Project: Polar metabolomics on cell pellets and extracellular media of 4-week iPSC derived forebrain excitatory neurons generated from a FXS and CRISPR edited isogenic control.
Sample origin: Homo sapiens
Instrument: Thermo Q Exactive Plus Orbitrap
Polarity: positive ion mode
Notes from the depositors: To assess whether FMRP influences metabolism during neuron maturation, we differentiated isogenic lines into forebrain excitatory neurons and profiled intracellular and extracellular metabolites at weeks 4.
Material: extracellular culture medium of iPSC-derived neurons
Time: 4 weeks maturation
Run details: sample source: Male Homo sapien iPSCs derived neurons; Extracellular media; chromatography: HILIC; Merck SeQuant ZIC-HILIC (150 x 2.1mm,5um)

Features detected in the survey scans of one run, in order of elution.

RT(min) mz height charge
0.89 101.071 5.0e5 -
0.89 126.066 4.1e5 -
0.89 137.082 4.0e5 -
0.89 149.082 3.2e5 -
0.89 109.076 3.2e5 -
0.89 163.098 2.8e5 -
0.89 138.066 2.7e5 -
0.89 154.098 2.7e5 -
0.89 145.097 2.6e5 -
0.89 148.087 2.2e5 -
0.89 112.051 2.0e5 -
0.89 84.056 1.8e5 -
0.89 134.071 1.8e5 -
0.89 167.093 1.8e5 -
0.89 179.093 1.6e5 -
0.89 108.056 1.5e5 -
0.89 164.093 1.4e5 -
0.89 177.114 1.3e5 -
0.89 141.077 1.2e5 -
0.89 105.045 1.2e5 -
0.89 99.067 1.1e5 -
0.89 170.093 1.0e5 -
0.89 182.093 9.7e4 -
0.89 161.082 9.5e4 -
0.89 218.104 5.2e4 -
0.89 159.100 4.5e4 -
0.89 158.093 3.8e4 -
0.89 201.113 3.1e4 -
0.91 127.087 8.1e5 -
0.91 125.071 4.8e5 -
0.91 113.071 4.7e5 -
0.91 129.103 4.0e5 -
0.91 85.077 3.5e5 -
0.91 100.051 3.0e5 -
0.91 152.082 2.8e5 -
0.91 175.098 2.1e5 -
0.91 99.092 2.1e5 -
0.91 128.082 2.0e5 -
0.91 143.082 1.8e5 -
0.91 126.103 1.6e5 -
